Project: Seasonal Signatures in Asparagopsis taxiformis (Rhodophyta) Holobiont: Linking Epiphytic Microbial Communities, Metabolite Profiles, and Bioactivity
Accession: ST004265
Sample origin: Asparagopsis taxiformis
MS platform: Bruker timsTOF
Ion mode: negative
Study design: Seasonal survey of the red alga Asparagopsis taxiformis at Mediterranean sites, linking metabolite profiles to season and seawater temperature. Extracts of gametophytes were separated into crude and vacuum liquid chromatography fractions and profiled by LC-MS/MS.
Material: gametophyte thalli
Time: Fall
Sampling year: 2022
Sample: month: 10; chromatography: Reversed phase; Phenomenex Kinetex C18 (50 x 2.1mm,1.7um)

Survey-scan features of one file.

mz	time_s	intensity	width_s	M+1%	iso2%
556.3014	554	1.6e3	14	-	-
678.2779	554	1.5e3	17	-	-
679.2769	554	1.2e3	15	-	-
496.2824	556	2.4e3	24	-	-
456.2713	556	1.5e3	15	-	-
682.3327	556	1.4e3	18	-	-
947.4058	558	2.0e3	7	-	-
602.4463	561	1.8e3	8	-	-
680.5518	561	1.4e3	13	-	-
783.5269	562	1.9e3	13	-	-
668.3183	564	2.0e3	48	-	-
580.4947	567	1.3e3	8	-	-
851.5521	569	2.1e3	13	-	-
603.4306	575	2.5e3	11	-	-
638.2722	575	2.0e3	7	-	-
511.2610	575	1.3e3	30	-	-
297.2795	576	1.8e3	7	-	-
488.2575	576	1.8e3	7	-	-
445.1943	578	2.4e3	55	-	-
328.2868	580	2.1e3	7	-	-
925.4110	582	1.7e3	7	-	-
625.5606	584	2.4e3	9	-	-
591.4632	584	2.2e3	29	-	-
136.8920	585	2.1e3	53	-	-
221.1549	589	1.8e3	141	-	-
984.3857	589	1.2e3	11	-	-
917.4490	591	1.4e3	7	-	-
536.2954	593	2.0e3	11	-	-
345.0157	596	2.0e3	11	-	-
999.6256	598	2.3e3	13	68	-
985.6094	600	2.3e3	9	-	-
943.4661	604	1.7e3	7	-	-
441.3745	606	1.8e3	7	-	-
925.5671	607	2.5e3	11	-	-
653.5113	609	2.3e3	9	-	-
889.5889	609	2.2e3	9	-	-
767.5327	609	2.1e3	7	-	-
833.5436	609	1.6e3	16	-	-
746.5070	609	1.6e3	7	-	-
435.2968	609	1.2e3	11	-	-
807.5296	611	2.1e3	22	-	-
465.1870	611	1.3e3	31	-	-
511.2617	613	1.2e3	18	-	-
626.2724	614	2.1e3	13	-	-
264.8195	616	1.3e3	34	-	-
561.4468	618	2.3e3	13	-	-
236.1058	620	1.5e3	51	-	-
911.5094	622	1.9e3	28	-	-
446.2422	622	1.4e3	11	-	-
556.2685	626	1.3e3	26	-	-
517.2826	628	1.6e3	46	-	-
505.3337	628	1.5e3	11	-	-
496.2835	629	2.3e3	16	-	-
476.2763	629	2.3e3	11	-	-
367.2632	629	1.4e3	34	-	-
905.4409	631	2.2e3	7	-	-
861.5267	631	1.9e3	7	-	-
720.3202	631	1.8e3	11	-	-
393.3740	631	1.2e3	11	-	-
536.3820	633	1.8e3	11	-	-
199.1706	635	1.7e3	68	-	-
913.5084	636	2.0e3	15	-	-
921.4005	636	1.9e3	7	-	-
467.2329	638	2.5e3	95	-	-
951.5820	638	1.8e3	7	-	-
897.3541	638	1.7e3	7	-	-
915.6058	638	1.6e3	11	-	-
502.4196	638	1.2e3	11	-	-
487.3659	638	1.1e3	16	-	-
124.9245	640	2.4e3	75	-	-
114.9345	640	1.9e3	57	-	-
852.5204	640	1.7e3	52	-	-
171.1029	640	1.6e3	63	-	-
737.5265	640	1.3e3	9	-	-
294.1802	640	1.2e3	29	-	-
144.9650	642	2.3e3	269	-	-
679.2762	642	2.1e3	69	-	-
645.5137	642	1.8e3	79	-	-
418.3437	642	1.5e3	47	-	-
343.2680	642	1.4e3	61	-	-
732.2945	644	2.5e3	11	-	-
141.0172	644	2.1e3	58	-	-
691.2879	644	1.9e3	32	-	-
345.2841	644	1.8e3	13	-	-
591.4314	644	1.7e3	45	-	-
365.2189	644	1.7e3	49	-	-
726.2600	644	1.6e3	7	-	-
608.4880	644	1.6e3	13	-	-
481.3027	646	1.9e3	113	-	-
262.8215	646	1.3e3	46	-	-
633.2868	646	1.2e3	9	-	-
878.5376	648	2.2e3	51	-	-
130.9444	648	2.0e3	49	-	-
605.4468	648	1.5e3	40	-	-
764.5805	648	1.3e3	41	-	-
196.8431	648	1.3e3	15	-	-
277.1825	648	1.2e3	11	-	-
923.3713	649	2.5e3	11	-	-
510.2635	649	2.2e3	130	-	-
925.3694	649	1.8e3	8	-	-
171.1392	649	1.6e3	39	-	-
887.3929	649	1.4e3	8	-	-
702.5458	651	2.4e3	50	-	-
717.6114	651	2.1e3	64	-	-
817.5681	651	2.1e3	8	-	-
773.6335	651	1.7e3	39	-	-
834.6778	651	1.3e3	40	-	-
933.4592	653	2.5e3	15	-	-
842.4941	653	1.8e3	68	-	-
650.5139	653	1.6e3	9	-	-
797.4441	653	1.6e3	36	-	-
868.5104	655	2.3e3	35	54	-
765.5570	655	2.1e3	46	-	-
832.5325	655	2.0e3	26	78	-
121.0296	655	2.0e3	48	-	-
795.5624	655	1.9e3	9	-	-
553.3123	655	1.8e3	57	-	-
717.5726	655	1.7e3	42	-	-
669.6050	655	1.6e3	34	-	-
755.4258	655	1.5e3	32	-	-
801.5717	655	1.5e3	23	-	-
867.5850	655	1.4e3	9	-	-
892.5528	655	1.4e3	24	-	-
756.6369	655	1.4e3	8	-	-
325.1848	655	1.4e3	40	-	-
879.5400	655	1.3e3	21	-	-
555.3109	657	2.5e3	39	-	-
320.9989	657	2.4e3	11	-	-
647.3072	657	2.4e3	47	-	-
845.6374	657	2.4e3	44	-	-
820.5338	657	2.3e3	38	-	-
659.2954	657	2.3e3	18	-	-
657.3355	657	2.0e3	61	66	-
880.5523	657	2.0e3	40	-	-
493.1966	657	2.0e3	36	-	-
363.1852	657	1.9e3	104	-	-
174.0777	657	1.8e3	58	-	-
455.2716	657	1.8e3	68	-	-
718.6030	657	1.6e3	8	-	-
124.9917	657	1.6e3	48	-	-
724.5019	657	1.6e3	15	-	-
797.5547	657	1.5e3	22	-	-
853.5682	657	1.5e3	15	-	-
733.4348	657	1.5e3	31	-	-
605.4797	657	1.4e3	34	-	-
480.3077	657	1.4e3	19	-	-
935.4539	659	2.5e3	8	-	-
710.2664	659	2.2e3	13	-	-
421.1494	659	1.8e3	80	-	-
718.5755	659	1.7e3	16	-	-
425.1859	659	1.6e3	35	-	-
237.0987	659	1.6e3	77	-	-
644.5762	659	1.5e3	35	-	-
719.0349	659	1.4e3	9	-	-
666.3043	659	1.3e3	23	-	-
705.1643	659	1.2e3	9	-	-
561.4390	661	2.4e3	51	-	-
311.1177	661	2.2e3	85	-	-
839.5389	661	2.2e3	9	-	-
591.4633	661	2.0e3	35	-	-
585.3603	661	1.8e3	73	-	-
705.4759	661	1.8e3	11	-	-
129.0559	661	1.6e3	57	-	-
531.3737	661	1.5e3	50	-	-
680.3191	661	1.4e3	16	-	-
383.1754	663	2.6e3	73	-	-
523.3934	663	2.4e3	103	-	-
174.8411	663	1.9e3	72	-	-
669.4136	663	1.5e3	15	-	-
612.3875	663	1.5e3	13	-	-
404.3287	663	1.2e3	15	-	-
731.4365	665	2.1e3	58	-	-
536.3824	665	1.9e3	26	-	-
196.9108	665	1.8e3	53	-	-
746.3464	665	1.8e3	20	-	-
580.3051	665	1.5e3	8	-	-
511.2605	665	1.5e3	46	-	-
284.2645	666	1.5e3	17	-	-
732.3308	668	2.3e3	24	-	-
170.8451	668	2.2e3	68	-	-
477.3882	668	1.4e3	44	-	-
196.8429	669	1.5e3	7	-	-
747.5425	669	1.4e3	12	-	-
391.3588	670	2.1e3	9	-	-
987.6255	670	1.8e3	6	-	-
367.3585	670	1.3e3	11	-	-
1001.6410	670	1.3e3	5	-	-
575.4325	672	2.2e3	6	-	-
609.5584	672	2.1e3	29	-	-
959.4961	673	1.4e3	6	-	-
797.5473	673	1.3e3	8	-	-
640.2911	673	1.3e3	7	-	-
935.4519	674	2.1e3	8	-	-
946.4866	674	1.7e3	6	-	-
411.3841	674	1.5e3	5	-	-
302.9883	675	1.9e3	8	-	-
320.9986	676	2.1e3	10	-	-
861.5724	676	1.7e3	5	-	-
130.9443	677	1.5e3	26	-	-
647.4892	679	1.2e3	6	-	-
529.4632	680	1.9e3	55	-	-
391.0216	683	2.5e3	10	-	-
496.2827	683	2.4e3	12	-	-
703.3000	683	1.5e3	9	-	-
666.3038	683	1.3e3	7	-	-
556.3016	684	1.5e3	5	-	-
680.3191	684	1.4e3	8	-	-
379.3585	687	1.7e3	8	-	-
973.5670	695	2.4e3	9	-	-
937.5904	695	2.2e3	8	72	-
647.4904	695	1.9e3	13	-	-
997.4319	696	2.2e3	28	-	-
156.9434	696	1.7e3	14	-	-
975.3859	700	2.3e3	26	-	-
234.9209	700	2.0e3	18	-	-
186.8607	700	1.4e3	7	-	-
316.8903	701	2.5e3	13	-	-
374.8607	701	2.3e3	11	-	-
320.8820	701	2.2e3	11	-	-
174.9542	701	2.0e3	13	-	-
314.8940	701	1.8e3	14	-	-
381.0136	701	1.4e3	4	-	-
100.9680	702	2.5e3	15	-	-
298.8796	702	2.4e3	12	-	-
380.8489	702	1.9e3	5	-	-
290.9049	702	1.8e3	8	-	-
974.3911	702	1.5e3	19	-	-
384.8363	702	1.4e3	10	-	-
136.8919	703	2.2e3	20	-	-
158.9388	703	2.1e3	13	-	-
382.8404	703	1.8e3	4	-	-
208.9084	703	1.3e3	7	-	-
300.8747	704	1.7e3	7	-	-
525.2125	704	1.4e3	7	-	-
254.9277	704	1.3e3	9	-	-
937.4115	705	1.8e3	24	-	-
196.9020	705	1.2e3	10	-	-
198.8962	710	1.5e3	8	-	-
119.9470	711	1.7e3	7	-	-
654.6048	711	1.3e3	7	-	-
180.9266	712	2.5e3	20	-	-
134.9733	713	2.3e3	73	-	-
288.8885	714	1.6e3	20	-	-
248.8956	715	1.6e3	11	-	-
120.9490	717	2.0e3	15	-	-
354.8597	717	1.7e3	14	-	-
188.9058	718	1.4e3	23	-	-
116.9725	720	1.9e3	25	-	-
498.8210	720	1.5e3	15	-	-
458.8283	721	2.5e3	54	-	-
240.8707	722	1.8e3	10	-	-
145.9710	724	1.7e3	12	-	-
652.7902	724	1.6e3	22	-	-
852.7133	725	1.7e3	6	-	-
580.8135	727	2.4e3	36	-	-
381.8744	727	1.9e3	35	-	-
331.8954	727	1.9e3	27	-	-
758.7534	727	1.8e3	21	-	-
196.9036	727	1.7e3	12	-	-
668.7706	727	1.5e3	18	-	-
368.3853	727	1.4e3	11	-	-
740.7427	727	1.2e3	12	-	-
540.8211	728	2.5e3	44	-	-
746.7467	728	2.3e3	17	-	-
593.8066	728	1.9e3	14	-	-
376.8903	728	1.2e3	7	-	-
373.8859	729	2.5e3	37	-	-
840.7004	729	2.1e3	28	-	-
626.7910	729	1.9e3	24	-	-
573.8094	729	1.7e3	17	-	-
425.8496	729	1.7e3	26	-	-
534.8185	729	1.7e3	34	-	-
679.7730	729	1.6e3	18	-	-
637.7778	729	1.5e3	15	-	-
785.7361	729	1.5e3	8	-	-
216.9344	729	1.2e3	6	-	-
303.9097	729	1.2e3	20	-	-
138.9107	729	1.2e3	15	-	-
166.9577	730	2.5e3	44	-	-
771.7443	730	2.3e3	19	-	-
428.8558	730	1.9e3	31	-	-
662.7704	730	1.7e3	28	-	-
690.7594	730	1.7e3	21	-	-
314.9008	730	1.4e3	11	-	-
726.7509	731	2.3e3	19	-	-
567.8029	731	2.1e3	19	-	-
646.7875	731	1.8e3	22	-	-
732.7538	731	1.8e3	19	-	-
118.9270	731	1.7e3	38	-	-
520.8277	731	1.3e3	14	-	-
601.8010	731	1.0e3	8	-	-
693.7652	732	2.0e3	20	-	-
142.9964	732	1.9e3	47	-	-
361.8834	732	1.4e3	12	-	-
715.7570	732	1.4e3	14	-	-
791.7419	732	1.3e3	12	-	-
482.8719	733	2.2e3	29	-	-
401.3714	733	1.7e3	19	-	-
178.9634	733	1.6e3	32	-	-
253.0935	733	1.5e3	26	-	-
351.8909	733	1.4e3	22	-	-
609.7908	733	1.4e3	17	-	-
779.7321	733	1.4e3	15	-	-
768.7370	733	1.3e3	10	-	-
340.8991	733	1.2e3	9	-	-
654.7848	734	1.5e3	13	-	-
576.8062	734	1.5e3	28	-	-
378.8848	734	1.5e3	14	-	-
176.8958	735	2.1e3	53	-	-
335.9003	735	1.9e3	28	-	-
474.8485	735	1.8e3	39	-	-
734.7365	735	1.8e3	24	-	-
629.7890	736	1.5e3	25	-	-
608.7926	736	1.5e3	22	-	-
588.7973	736	1.3e3	24	-	-
526.8302	736	1.3e3	17	-	-
602.7899	736	1.1e3	12	-	-
160.9497	737	1.9e3	37	-	-
555.8100	737	1.5e3	18	-	-
638.7716	737	1.5e3	13	-	-
661.7751	737	1.4e3	11	-	-
682.7713	737	1.3e3	10	-	-
648.7715	737	1.3e3	5	-	-
478.8299	737	1.2e3	8	-	-
270.9430	738	2.5e3	63	-	-
244.8754	738	2.0e3	34	-	-
556.8022	738	1.9e3	30	-	-
694.7619	738	1.2e3	20	-	-
204.9710	740	2.1e3	85	-	-
364.8758	741	2.2e3	64	-	-
344.8785	741	2.1e3	36	-	-
564.7931	741	2.0e3	47	-	-
670.7585	741	1.9e3	27	-	-
470.8405	741	1.8e3	37	-	-
596.7860	741	1.6e3	35	-	-
436.8434	742	2.4e3	47	-	-
396.8628	743	2.3e3	25	-	-
246.9429	743	2.2e3	52	-	-
376.8678	743	1.6e3	8	-	-
449.8448	743	1.5e3	14	-	-
348.8893	743	1.4e3	33	-	-
450.8388	744	1.5e3	34	-	-
523.8224	744	1.4e3	27	-	-
446.8414	745	1.5e3	8	-	-
184.9684	745	1.5e3	24	-	-
402.8690	745	1.4e3	28	-	-
496.8212	745	1.1e3	13	-	-
476.8365	746	1.7e3	27	-	-
397.8610	746	1.7e3	36	-	-
372.8641	746	1.2e3	13	-	-
556.7993	749	1.5e3	15	-	-
304.9012	750	1.5e3	36	-	-
500.8164	752	1.7e3	35	-	-
446.8394	755	1.2e3	9	-	-
198.9363	757	1.2e3	8	-	-
330.8802	758	2.1e3	75	-	-
288.8878	759	1.2e3	6	-	-
346.8470	760	1.1e3	9	-	-
260.8929	763	1.8e3	45	-	-
224.9162	770	2.4e3	81	-	-
158.9443	777	1.4e3	33	-	-
176.8956	782	1.2e3	11	-	-
201.0257	783	2.3e3	48	-	-
176.9363	787	1.9e3	42	-	-
176.8956	788	1.2e3	11	-	-
154.9474	791	1.3e3	8	-	-
386.8388	797	1.1e3	9	-	-
346.8475	798	1.8e3	34	-	-
142.9960	799	1.3e3	8	-	-
255.2332	802	1.1e3	8	-	-
246.9304	803	1.9e3	69	-	-
142.9964	806	1.4e3	10	-	-
452.8117	807	1.4e3	13	-	-
156.9433	812	2.0e3	54	-	-
361.8676	812	1.4e3	23	-	-
308.8853	812	1.3e3	7	-	-
344.8783	813	1.9e3	28	-	-
397.8606	814	1.6e3	10	-	-
288.8876	815	2.6e3	55	-	-
291.8965	815	2.3e3	31	-	-
417.8574	815	1.8e3	29	-	-
204.9710	815	1.7e3	37	-	-
436.8426	816	1.6e3	14	-	-
311.8927	816	1.5e3	14	-	-
450.8386	816	1.5e3	11	-	-
270.9430	817	1.9e3	55	-	-
262.9074	817	1.8e3	34	-	-
310.9355	817	1.7e3	40	-	-
364.8743	818	2.1e3	35	-	-
456.8353	818	1.9e3	39	-	-
347.8867	818	1.8e3	21	-	-
416.9001	818	1.6e3	21	-	-
367.8831	818	1.6e3	9	-	-
376.9072	819	1.9e3	39	-	-
522.8064	819	1.1e3	8	-	-
306.8978	820	1.8e3	34	-	-
246.9429	822	1.3e3	28	-	-
407.0161	823	2.2e3	7	-	-
512.9817	823	1.9e3	7	-	-
472.9882	823	1.6e3	7	-	-
